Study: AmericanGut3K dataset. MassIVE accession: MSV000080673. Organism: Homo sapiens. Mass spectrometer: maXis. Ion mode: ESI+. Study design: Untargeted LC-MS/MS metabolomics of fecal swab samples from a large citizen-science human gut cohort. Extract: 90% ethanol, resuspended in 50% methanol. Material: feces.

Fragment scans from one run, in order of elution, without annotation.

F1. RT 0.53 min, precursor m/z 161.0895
100.0747[1.00]
101.0591[0.04]
101.0785[0.03]
113.0294[0.05]
113.9640[0.09]
114.0542[0.04]
114.0742[0.04]
115.0059[0.05]
115.0879[0.06]
118.0839[0.03]
135.0123[0.06]
139.9995[0.03]
143.0658[0.06]
147.0269[0.05]

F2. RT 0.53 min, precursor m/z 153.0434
81.0331[0.11]
89.0589[0.15]
90.0630[0.16]
113.0351[0.07]
113.0536[0.08]
118.0660[0.09]
130.0389[0.12]
136.0129[0.13]
136.0822[0.06]
136.9536[0.05]
138.0696[0.07]
141.0668[0.09]
149.0132[0.05]
151.0271[0.10]
153.0425[1.00]

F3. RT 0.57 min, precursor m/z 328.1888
82.0663[0.08]
99.0439[0.09]
110.0947[0.45]
116.0681[0.13]
124.0844[0.11]
129.0568[0.08]
151.0927[0.08]
167.0824[0.09]
174.0195[0.07]
174.0410[0.08]
181.1026[0.07]
186.0952[0.11]
186.1261[0.09]
194.0517[0.11]
195.0315[0.11]
195.0698[0.19]
209.0562[0.07]
214.1165[0.19]
223.1104[0.07]
239.1605[0.08]
240.1821[0.10]
243.1394[0.08]
264.9933[0.09]
265.1316[0.20]
267.1088[0.07]
272.0423[0.10]
283.1417[0.10]
284.1953[1.00]
285.2016[0.13]
295.1991[0.08]
307.0783[0.08]
309.1295[0.10]
310.1230[0.16]
326.0897[0.15]
326.1367[0.17]
326.2380[0.09]

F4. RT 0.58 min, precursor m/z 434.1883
89.0990[0.02]
120.0785[0.03]
127.0827[0.02]
146.0310[0.02]
159.0603[0.04]
169.0958[0.10]
170.0983[0.04]
176.0228[0.02]
181.1366[0.02]
191.0988[0.02]
195.0531[0.02]
201.0696[0.05]
209.0567[0.03]
216.0890[0.02]
230.0766[0.02]
235.0596[0.06]
250.0408[0.02]
253.1261[0.02]
254.1101[0.02]
257.1995[0.04]
261.0453[0.03]
271.8106[0.02]
289.1581[0.02]
291.1860[0.02]
306.1245[0.02]
320.2037[0.03]
323.1602[0.08]
347.1457[0.02]
374.1633[0.03]
375.1454[0.02]
389.1730[0.02]
392.1789[0.13]
408.0612[0.02]
431.2402[0.03]
432.1107[0.02]
434.1871[1.00]

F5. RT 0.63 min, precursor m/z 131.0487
84.9586[0.05]
86.0971[0.19]
95.0485[0.04]
98.0687[0.06]
103.0532[1.00]
104.0586[0.04]
107.0217[0.05]
113.9643[0.05]
131.0512[0.13]

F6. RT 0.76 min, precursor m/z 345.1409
84.0774[0.03]
101.0220[0.04]
120.0789[0.03]
130.0822[0.04]
133.0632[0.03]
134.9992[0.05]
141.0707[0.05]
142.0585[0.04]
146.0681[0.04]
165.1157[0.11]
167.0537[0.04]
167.1344[0.03]
168.0809[0.03]
172.9893[0.04]
177.1115[0.03]
185.0989[0.03]
194.0623[0.03]
195.0873[0.11]
196.0263[0.05]
198.0854[0.04]
200.1399[0.04]
211.1236[0.07]
220.0426[0.07]
237.0984[0.08]
245.0354[0.03]
255.1115[0.29]
256.1060[0.07]
278.0379[0.04]
279.0606[0.03]
289.9816[0.03]
298.0898[0.04]
298.1786[0.04]
301.1523[0.04]
327.1182[0.04]
332.2217[0.04]
345.1387[1.00]

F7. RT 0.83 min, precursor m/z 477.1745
90.0539[0.04]
128.0061[0.05]
132.0979[0.04]
156.1066[0.05]
160.9995[0.04]
192.0595[0.05]
197.1321[0.06]
217.1045[0.11]
236.0822[0.04]
242.0967[0.14]
243.1355[0.04]
246.8942[0.04]
247.0820[0.05]
256.1096[0.06]
256.1353[0.10]
258.0670[0.19]
258.1356[0.04]
264.0801[0.07]
276.0167[0.05]
276.0757[0.31]
277.0560[0.05]
277.0876[0.04]
286.1486[0.06]
294.0868[0.09]
318.0721[0.05]
325.0667[0.05]
336.1219[0.04]
374.1472[0.08]
378.0587[0.05]
387.8062[0.04]
415.0625[0.04]
429.1452[0.05]
441.1476[0.08]
459.1645[0.07]
460.1982[0.05]
477.1744[1.00]

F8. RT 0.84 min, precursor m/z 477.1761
87.0530[0.05]
114.9715[0.05]
128.0008[0.07]
128.0531[0.05]
157.1116[0.04]
183.9931[0.04]
184.0926[0.05]
196.2105[0.05]
197.0906[0.06]
197.1298[0.11]
200.0638[0.11]
202.0404[0.07]
202.1073[0.09]
203.1106[0.04]
211.1387[0.06]
218.0700[0.19]
228.1248[0.05]
238.0732[0.08]
242.1122[0.06]
245.0095[0.05]
252.0870[0.05]
255.1430[0.06]
258.0593[0.20]
276.0757[0.51]
277.0794[0.12]
279.1354[0.06]
286.1833[0.07]
294.0841[0.21]
343.1366[0.04]
347.1197[0.05]
400.0704[0.05]
458.1172[0.05]
461.1522[0.07]
474.1667[0.05]
475.1852[0.06]
477.1730[1.00]

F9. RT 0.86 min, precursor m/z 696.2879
157.8267[0.03]
200.0671[0.04]
218.0653[0.04]
235.0891[0.04]
236.0777[0.03]
242.0949[0.03]
258.0646[0.05]
259.0690[0.07]
264.0865[0.04]
276.0743[0.34]
277.0824[0.09]
286.0616[0.03]
294.1000[0.08]
384.0511[0.05]
415.5121[0.04]
427.0647[0.05]
429.1670[0.03]
430.1219[0.03]
432.1011[0.04]
459.1597[0.06]
466.1730[0.04]
473.1494[0.04]
476.9899[0.04]
477.1795[1.00]
478.1808[0.17]
479.1802[0.04]
481.5873[0.03]
493.1577[0.04]
496.1532[0.04]
505.2986[0.04]
517.0964[0.03]
586.0717[0.03]
586.1624[0.04]
693.2133[0.03]

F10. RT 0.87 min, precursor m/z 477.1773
128.0022[0.05]
164.0232[0.04]
185.0102[0.05]
186.0793[0.05]
189.1198[0.05]
192.0134[0.05]
200.0567[0.08]
203.1085[0.05]
217.0635[0.04]
217.1145[0.05]
218.0687[0.06]
220.1252[0.05]
225.1346[0.06]
231.0621[0.04]
236.0732[0.05]
240.0620[0.04]
242.0498[0.06]
243.0977[0.04]
249.1438[0.05]
255.0786[0.05]
255.1283[0.05]
258.0735[0.17]
260.1555[0.08]
261.1473[0.04]
269.0295[0.04]
276.0743[0.44]
279.0432[0.05]
294.0898[0.13]
300.9786[0.06]
338.0833[0.05]
345.1258[0.05]
347.1222[0.15]
363.2275[0.04]
405.0373[0.04]
442.1615[0.05]
477.1756[1.00]

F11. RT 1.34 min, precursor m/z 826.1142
188.0723[0.43]
205.0940[0.16]
227.0300[0.07]
246.0303[0.06]
248.9751[0.09]
252.0905[0.08]
267.9420[0.09]
268.9793[0.08]
287.9462[0.05]
332.1217[0.08]
367.0402[0.07]
395.9721[0.05]
398.4825[0.07]
413.9750[0.06]
438.1262[0.06]
456.9911[0.06]
468.9951[0.06]
476.1614[0.07]
514.1163[0.06]
533.0448[0.06]
540.0057[0.05]
559.3975[0.09]
602.0423[0.05]
622.0279[1.00]
622.1154[0.08]
622.2779[0.09]
623.0119[0.11]
623.0536[0.11]
645.0122[0.08]
647.1322[0.06]
674.5793[0.07]
685.3217[0.07]
691.1077[0.10]
717.6156[0.07]
731.1840[0.09]
741.9464[0.09]

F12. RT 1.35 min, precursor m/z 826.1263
132.0821[0.07]
146.0624[0.16]
147.0683[0.07]
159.0895[0.06]
164.0820[0.06]
188.0708[0.13]
189.0728[0.07]
205.0953[0.37]
217.0928[0.09]
241.9428[0.06]
243.9326[0.07]
247.9110[0.07]
247.9296[0.07]
270.9214[0.05]
311.8855[0.08]
327.1230[0.06]
327.9622[0.06]
355.1448[0.07]
382.9982[0.06]
383.1177[0.05]
415.9596[0.06]
420.8997[0.05]
429.0037[0.06]
464.8823[0.07]
477.9787[0.11]
479.1548[0.09]
536.5732[0.05]
540.0120[0.11]
559.0035[0.08]
574.5335[0.08]
592.9410[0.07]
601.8354[0.08]
622.0286[1.00]
623.0252[0.19]
625.0617[0.07]
660.9508[0.06]

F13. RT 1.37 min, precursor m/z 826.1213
144.0813[0.05]
170.9696[0.05]
188.0692[0.18]
203.0524[0.04]
205.0975[0.15]
209.0729[0.04]
393.9641[0.04]
456.9956[0.03]
479.7094[0.04]
483.0183[0.04]
600.2672[0.04]
602.0223[0.05]
622.0271[1.00]
623.0327[0.10]
634.1033[0.04]
660.9984[0.03]
664.0740[0.04]
763.4560[0.03]

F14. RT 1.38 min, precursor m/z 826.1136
188.0711[0.35]
189.0737[0.04]
205.0953[0.30]
206.1022[0.07]
207.0674[0.03]
211.0995[0.04]
227.0768[0.04]
227.1263[0.04]
269.9367[0.04]
302.1072[0.04]
321.9580[0.04]
331.9502[0.08]
415.9877[0.04]
457.9551[0.05]
469.4496[0.04]
475.9608[0.05]
480.0346[0.04]
482.5380[0.06]
530.1184[0.04]
540.0071[0.05]
540.0458[0.04]
541.0253[0.04]
544.4594[0.04]
558.0147[0.05]
562.0388[0.04]
566.5132[0.05]
603.5040[0.05]
621.5563[0.04]
622.0329[1.00]
622.9532[0.04]
623.0327[0.38]
623.9260[0.04]
631.6627[0.05]
644.0259[0.07]
705.5676[0.04]
732.0455[0.04]

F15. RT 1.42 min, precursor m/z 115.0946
79.0524[0.16]
115.0956[1.00]

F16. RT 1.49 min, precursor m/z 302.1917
102.0899[1.00]
123.1174[0.36]
123.1441[0.26]
125.0998[0.32]
137.0944[0.30]
139.0477[0.26]
159.1107[0.44]
180.0555[0.21]
187.1126[0.18]
197.0432[0.42]
242.9581[0.22]
246.1268[0.29]
250.9339[0.20]
254.0262[0.21]
257.1279[0.20]
258.1805[0.21]
275.0355[0.32]
280.8607[0.17]
280.9934[0.22]
283.1744[0.22]
285.1419[0.31]
286.0246[0.21]

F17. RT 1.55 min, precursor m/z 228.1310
86.0949[0.27]
116.0701[1.00]
118.1044[0.06]
121.0041[0.07]
135.9445[0.11]
142.0166[0.13]
145.0573[0.20]
159.9692[0.10]
163.0895[0.12]
163.9339[0.09]
164.1135[0.09]
166.1235[0.12]
181.1332[0.15]
182.1275[0.46]
184.1300[0.23]
193.1550[0.11]
204.7963[0.09]
209.0860[0.12]
210.0480[0.15]
223.0387[0.11]

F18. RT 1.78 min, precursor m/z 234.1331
85.0655[0.08]
86.0586[0.02]
86.0938[0.04]
87.0472[0.04]
103.0387[0.11]
104.0716[0.28]
107.0425[0.03]
112.0398[0.09]
112.0636[0.04]
124.0771[0.03]
128.0777[0.04]
130.0480[0.05]
131.0662[0.03]
132.1049[0.04]
133.0844[0.02]
135.0782[0.04]
139.0517[0.05]
140.1125[0.06]
147.0988[0.05]
166.9754[0.04]
171.1380[0.03]
175.0161[0.03]
177.1109[0.03]
188.0836[0.04]
188.1005[0.05]
189.1285[0.04]
197.0857[0.04]
197.8231[0.02]
198.1169[0.11]
201.8484[0.04]
206.1230[0.04]
207.1272[0.08]
216.1238[0.57]
217.1260[0.13]
219.0980[0.04]
234.1310[1.00]

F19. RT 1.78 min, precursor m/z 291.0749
95.0484[0.05]
98.0303[0.04]
129.0988[0.04]
139.0517[0.05]
145.0759[0.03]
151.0256[0.05]
178.0309[0.03]
183.0233[0.05]
187.0598[0.05]
195.0540[0.13]
197.1042[0.04]
203.0580[0.05]
207.0198[0.04]
207.0509[0.03]
208.7835[0.05]
221.0662[0.05]
222.0147[0.08]
225.0642[0.05]
225.1007[0.05]
229.0173[0.03]
231.0872[0.09]
247.1536[0.04]
248.0715[0.05]
251.0876[0.07]
256.0979[0.04]
259.0994[0.05]
265.1071[0.04]
266.9155[0.04]
273.0801[0.04]
273.1268[0.04]
274.1162[0.08]
279.0964[0.04]
287.2240[0.05]
289.0895[1.00]
289.1659[0.03]
291.0783[0.70]

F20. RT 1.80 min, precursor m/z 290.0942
119.0482[0.09]
131.0631[0.11]
131.0802[0.09]
132.1070[0.08]
164.0751[0.08]
166.0852[0.08]
167.0892[0.07]
171.0847[0.14]
172.0373[0.13]
175.1195[0.09]
177.0417[0.26]
189.1211[0.33]
195.0519[0.21]
198.1552[0.07]
200.0023[0.08]
203.7904[0.16]
207.0523[0.16]
222.0644[0.09]
231.0804[0.22]
233.0908[0.07]
239.0190[0.08]
250.1347[0.08]
265.0457[0.11]
265.1022[0.12]
267.0312[0.08]
272.0760[0.10]
273.1221[0.12]
288.1359[0.08]
290.0924[1.00]

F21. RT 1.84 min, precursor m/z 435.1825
82.0633[0.07]
98.9899[0.07]
109.1055[0.06]
161.0979[0.07]
179.0651[0.07]
182.9717[0.06]
186.0970[0.06]
187.0167[0.09]
189.0856[0.08]
198.0457[0.06]
213.0738[0.09]
215.0973[0.08]
233.0690[0.08]
236.0802[0.07]
238.0366[0.07]
246.1015[0.10]
249.0841[0.07]
269.1064[0.07]
275.1400[0.09]
287.1158[0.14]
291.0770[0.07]
297.1490[0.07]
303.0676[0.12]
317.1192[0.11]
329.1577[0.10]
341.0740[0.07]
350.0755[0.10]
361.1447[0.10]
395.0446[0.08]
400.1912[0.08]
414.0162[0.07]
432.2410[0.09]
432.3418[0.09]
432.8176[0.08]
433.1668[0.11]
435.1794[1.00]

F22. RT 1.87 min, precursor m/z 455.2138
116.0701[0.28]
117.0699[0.04]
122.0620[0.06]
141.0521[0.04]
144.1015[0.03]
161.0726[0.05]
167.0837[0.06]
179.0795[0.04]
195.0761[0.71]
196.0782[0.12]
212.0920[0.05]
213.0883[0.08]
215.1413[0.05]
222.1102[0.04]
223.0720[1.00]
224.0721[0.10]
232.1444[0.05]
258.1176[0.04]
260.1434[0.04]
266.9391[0.04]
279.0594[0.05]
294.1448[0.24]
322.1400[0.96]
323.0576[0.05]
323.1431[0.10]
324.0805[0.04]
340.1328[0.04]
362.1672[0.04]
372.0341[0.05]
372.1541[0.05]
426.0584[0.04]
434.9766[0.05]
437.2054[0.51]
438.2093[0.12]
453.1875[0.06]
455.2104[0.09]

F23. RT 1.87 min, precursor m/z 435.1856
75.0452[0.04]
76.0406[0.09]
124.0837[0.05]
133.1054[0.08]
140.1571[0.05]
145.1023[0.06]
174.0926[0.05]
175.9839[0.05]
187.0667[0.05]
195.0474[0.05]
212.1142[0.05]
214.1203[0.04]
216.1028[0.06]
217.0851[0.05]
223.1467[0.06]
226.0035[0.06]
231.0928[0.05]
240.0629[0.05]
256.1375[0.04]
257.1062[0.08]
286.0734[0.05]
288.1211[0.05]
294.1466[0.07]
302.1031[0.05]
304.0119[0.06]
317.1732[0.05]
322.1363[0.06]
324.0991[0.05]
333.1021[0.04]
346.1578[0.04]
360.7686[0.09]
361.1385[0.13]
362.1437[0.06]
417.1941[0.04]
433.2317[0.06]
435.1825[1.00]

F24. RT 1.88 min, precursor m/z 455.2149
97.0649[0.04]
116.0714[0.48]
132.0701[0.07]
143.0867[0.05]
149.0700[0.06]
159.0788[0.09]
166.0487[0.09]
195.0760[0.85]
196.0798[0.12]
203.0838[0.05]
213.0859[0.06]
223.0709[0.89]
224.0720[0.14]
232.1433[0.07]
249.0372[0.04]
260.1157[0.04]
260.1431[0.05]
262.1290[0.04]
283.2418[0.06]
294.1430[0.16]
295.1450[0.08]
322.1386[1.00]
323.1380[0.16]
340.1481[0.13]
353.1317[0.04]
375.2086[0.04]
393.1967[0.06]
407.3409[0.04]
411.0271[0.04]
435.1618[0.06]
437.1125[0.05]
437.2023[0.46]
438.2089[0.17]
440.2265[0.06]
453.1709[0.07]
455.2109[0.20]

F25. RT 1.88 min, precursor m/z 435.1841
115.0512[0.05]
119.0822[0.05]
139.0849[0.05]
166.0439[0.04]
173.0172[0.06]
173.0756[0.04]
175.9736[0.05]
177.1622[0.04]
190.0450[0.04]
195.0742[0.04]
196.1071[0.04]
200.1396[0.05]
201.0634[0.07]
202.8703[0.04]
206.0849[0.05]
211.0977[0.04]
216.1225[0.05]
232.1037[0.07]
241.0950[0.04]
261.1508[0.05]
272.1323[0.06]
273.0909[0.05]
287.1037[0.05]
299.0406[0.08]
304.7883[0.08]
308.8881[0.08]
330.0756[0.06]
335.9813[0.06]
349.0699[0.05]
361.1471[0.16]
413.0889[0.04]
421.1201[0.05]
432.5234[0.04]
433.0261[0.06]
433.1535[0.11]
435.1813[1.00]

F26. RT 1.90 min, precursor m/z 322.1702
78.8739[0.04]
96.9582[0.05]
98.0569[0.04]
100.0385[0.04]
104.0510[0.04]
120.0800[0.05]
123.0799[0.03]
136.0750[0.20]
157.0792[0.07]
159.0295[0.05]
160.0302[0.05]
164.0703[0.71]
165.0730[0.13]
170.0991[0.04]
181.0126[0.04]
182.0812[1.00]
196.9549[0.04]
213.1057[0.04]
224.1029[0.04]
235.9837[0.04]
250.9695[0.05]
251.0742[0.04]
260.8560[0.04]
272.0922[0.03]
277.0948[0.03]
280.0641[0.04]
285.1704[0.07]
287.1187[0.03]
288.1367[0.03]
302.1110[0.05]
303.1360[0.10]
304.1497[0.04]
305.1506[0.04]
307.0493[0.03]
308.1951[0.04]
320.1375[0.04]

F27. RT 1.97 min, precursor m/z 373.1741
98.0906[0.07]
100.9891[0.07]
115.0388[0.10]
120.0629[0.05]
147.0804[0.08]
150.0548[0.07]
157.1002[0.06]
158.0193[0.06]
166.1014[0.09]
167.0695[0.07]
173.0875[0.06]
177.0675[0.07]
179.0224[0.07]
187.0992[0.07]
191.0712[0.08]
212.1122[0.08]
213.1193[0.06]
223.0856[0.06]
225.1591[0.08]
227.1077[0.07]
239.1442[0.06]
241.1062[0.06]
247.0866[0.11]
253.0917[0.06]
253.1311[0.06]
281.1331[0.11]
283.1425[0.13]
284.1422[0.18]
291.9391[0.06]
323.1249[0.09]
326.0298[0.09]
336.1342[0.06]
343.6729[0.10]
371.1723[0.08]
371.2436[0.08]
373.1727[1.00]

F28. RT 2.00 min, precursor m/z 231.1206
81.0711[0.12]
82.0513[0.10]
84.0803[0.11]
93.0696[0.10]
94.0293[0.08]
114.0138[0.12]
123.0773[0.09]
129.9901[0.12]
133.0611[0.08]
148.0801[0.10]
152.0731[0.11]
157.0624[0.12]
166.1283[0.11]
172.0993[0.07]
179.0213[0.06]
184.0790[0.12]
187.1180[0.07]
189.1309[0.13]
213.0009[0.08]
219.0235[0.15]
222.0420[0.09]
231.1181[1.00]

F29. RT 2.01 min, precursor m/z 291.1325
89.0579[0.06]
114.0537[0.06]
132.0788[0.08]
155.0608[0.09]
158.0592[0.06]
159.0889[0.05]
160.0731[0.07]
172.0990[0.05]
173.0877[0.06]
175.0729[0.05]
183.0977[0.06]
186.1159[0.13]
188.0714[0.11]
191.0763[0.07]
197.0618[0.05]
197.1204[0.06]
199.1101[0.06]
214.1128[0.10]
218.0790[0.14]
219.0869[0.05]
224.0496[0.06]
224.9403[0.09]
233.1576[0.06]
238.0439[0.06]
239.1305[0.09]
244.0867[0.06]
246.0724[0.16]
253.1202[0.09]
259.1197[0.08]
271.1310[0.06]
272.1004[0.13]
273.1233[0.11]
274.0648[0.07]
276.1043[0.09]
280.0666[0.06]
291.1360[1.00]

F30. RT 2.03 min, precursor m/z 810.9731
100.0784[0.07]
110.0570[0.07]
126.0569[0.18]
128.0511[0.07]
138.0562[0.22]
146.0827[0.08]
168.0656[0.10]
170.0799[0.54]
171.0789[0.05]
188.0921[1.00]
189.1050[0.05]
204.0870[0.11]
266.1005[0.06]
295.1485[0.05]
296.1601[0.06]
359.1228[0.07]
367.1609[0.06]
382.1530[0.05]
395.4678[0.06]
405.1581[0.13]
411.1980[0.06]
415.5005[0.06]
421.1515[0.25]
423.1616[0.08]
435.0513[0.07]
438.1202[0.07]
440.9904[0.05]
482.0527[0.09]
499.2149[0.06]
584.1667[0.08]
584.2240[0.06]
608.2356[0.19]
609.2409[0.09]
755.4064[0.06]
773.7206[0.05]
804.6432[0.07]

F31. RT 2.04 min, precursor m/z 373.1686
86.0947[0.06]
97.0095[0.09]
97.0655[0.06]
136.0632[0.07]
143.0586[0.06]
154.0475[0.07]
165.0308[0.07]
176.0637[0.08]
182.0849[0.07]
189.1257[0.08]
209.0963[0.06]
219.1373[0.06]
221.9108[0.06]
233.0765[0.07]
239.1584[0.06]
243.0795[0.06]
265.1602[0.06]
269.1057[0.08]
272.9322[0.06]
276.0571[0.07]
281.1315[0.07]
283.1379[0.35]
293.1918[0.09]
311.1946[0.09]
322.1756[0.06]
330.0945[0.06]
336.1096[0.06]
337.2175[0.06]
339.1798[0.08]
353.1933[0.09]
355.0927[0.08]
357.9995[0.07]
358.1501[0.09]
370.4402[0.06]
371.1884[0.11]
373.1692[1.00]

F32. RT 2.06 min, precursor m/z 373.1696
85.0667[0.06]
86.0969[0.08]
122.0583[0.07]
133.0866[0.06]
140.0412[0.08]
161.1371[0.09]
162.0551[0.07]
175.0957[0.07]
177.0607[0.08]
183.9599[0.07]
187.1139[0.06]
210.1151[0.06]
221.0150[0.08]
236.1470[0.09]
239.1503[0.09]
244.0606[0.07]
245.9350[0.07]
246.1245[0.06]
266.1411[0.06]
275.9352[0.07]
283.1344[0.16]
288.9698[0.06]
290.0913[0.08]
297.1062[0.11]
299.0073[0.06]
305.0448[0.06]
308.1465[0.08]
309.0377[0.10]
338.1795[0.07]
354.1242[0.09]
356.1143[0.07]
356.1975[0.09]
357.1895[0.06]
371.1254[0.15]
371.2959[0.09]
373.1715[1.00]

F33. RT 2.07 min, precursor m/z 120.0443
78.9810[0.08]
92.0493[0.32]
93.0444[0.05]
101.9459[0.05]
120.0461[1.00]

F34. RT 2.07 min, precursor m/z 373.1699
114.0542[0.04]
120.0792[0.05]
125.9893[0.04]
165.0923[0.07]
176.0718[0.05]
183.0886[0.09]
184.0742[0.07]
193.1108[0.05]
195.0721[0.05]
195.1154[0.05]
200.1019[0.05]
208.0602[0.06]
209.0985[0.05]
209.9760[0.05]
215.0789[0.06]
230.1189[0.05]
237.1334[0.05]
239.1487[0.04]
253.1296[0.05]
283.1409[0.19]
284.1847[0.05]
285.1949[0.05]
293.0497[0.06]
313.1069[0.05]
315.1843[0.05]
318.9840[0.04]
326.1441[0.05]
328.1405[0.05]
329.1425[0.05]
336.9859[0.08]
338.8060[0.05]
339.6566[0.05]
353.1367[0.06]
355.1428[0.05]
365.6609[0.05]
373.1711[1.00]

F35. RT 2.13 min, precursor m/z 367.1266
119.0045[0.10]
120.0821[0.20]
134.0927[0.11]
136.0776[0.07]
137.0121[0.06]
145.0191[0.15]
149.0785[0.07]
163.0268[0.21]
164.0731[0.12]
165.0283[0.08]
171.1433[0.06]
181.0354[0.10]
182.0822[0.21]
185.0959[0.09]
189.0432[0.14]
201.0885[0.09]
203.1172[0.07]
207.0522[0.15]
209.0582[0.10]
215.0806[0.07]
229.1252[0.08]
233.0682[0.21]
234.0581[0.08]
251.0756[0.13]
277.0900[0.18]
280.0741[0.07]
284.1610[0.09]
285.1172[0.09]
295.1057[0.14]
321.1222[1.00]
322.1209[0.15]
323.1330[0.11]
331.1185[0.08]
348.0263[0.08]
349.9186[0.09]
354.0291[0.08]

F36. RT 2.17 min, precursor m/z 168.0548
79.0683[0.05]
84.9628[0.03]
88.0215[0.03]
102.9694[0.03]
108.0438[0.02]
113.0313[0.04]
117.0116[0.03]
117.0360[0.03]
119.0344[0.02]
120.9785[0.03]
126.0421[0.02]
135.0474[0.03]
139.0492[0.10]
140.1039[0.02]
145.0561[0.03]
148.0575[0.05]
149.0658[0.02]
151.0991[0.04]
155.0397[0.05]
165.0711[0.03]
168.0541[1.00]

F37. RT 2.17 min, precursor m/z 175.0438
82.9554[0.10]
113.0356[0.07]
117.0375[0.07]
118.0827[0.04]
126.0432[0.07]
133.0344[0.15]
138.0839[0.05]
142.0364[0.06]
146.0413[0.33]
155.0471[0.35]
155.1080[0.03]
156.1031[0.15]
158.9889[0.05]
175.0426[1.00]

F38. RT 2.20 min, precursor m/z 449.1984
81.0332[0.05]
95.0498[0.05]
136.0391[0.04]
145.0267[0.06]
146.0949[0.05]
168.0827[0.04]
172.0901[0.05]
180.1024[0.05]
198.0820[0.08]
218.0102[0.05]
225.1155[0.05]
233.1530[0.04]
234.0648[0.05]
238.1402[0.05]
257.1029[0.04]
281.1277[0.04]
288.1804[0.04]
290.1387[0.07]
328.9283[0.06]
347.1425[0.04]
352.1690[0.06]
359.2318[0.04]
365.1504[0.05]
373.1296[0.05]
376.1952[0.05]
403.1269[0.05]
430.2458[0.07]
431.1995[0.05]
431.2415[0.04]
432.1298[0.06]
432.1600[0.06]
435.1968[0.10]
439.6795[0.05]
447.1390[0.05]
447.1869[0.05]
449.1995[1.00]

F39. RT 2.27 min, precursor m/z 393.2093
114.0496[0.09]
115.0991[0.12]
116.0693[0.06]
120.0793[0.23]
121.0879[0.07]
147.1029[0.09]
154.0815[0.07]
156.0635[0.08]
158.9982[0.08]
167.0874[0.07]
174.0759[0.07]
189.0242[0.09]
193.0401[0.08]
205.0466[0.07]
214.1298[0.08]
224.1120[0.07]
227.1039[0.10]
231.1337[0.07]
241.1355[0.08]
257.1571[0.13]
259.1233[0.08]
260.1842[0.07]
261.0547[0.07]
265.1425[0.07]
273.1559[0.07]
313.1250[0.07]
314.1546[0.09]
331.0453[0.07]
366.1323[0.07]
367.9704[0.11]
373.1904[0.12]
377.1294[0.08]
382.2061[0.07]
391.1965[0.21]
391.2268[0.08]
393.2101[1.00]

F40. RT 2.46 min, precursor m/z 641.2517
89.0596[0.24]
133.0852[0.26]
156.0116[0.16]
177.1117[0.15]
221.1380[0.04]
265.1649[0.03]
271.0312[0.17]
272.0331[0.03]
371.2265[1.00]
372.2299[0.16]
373.2393[0.03]
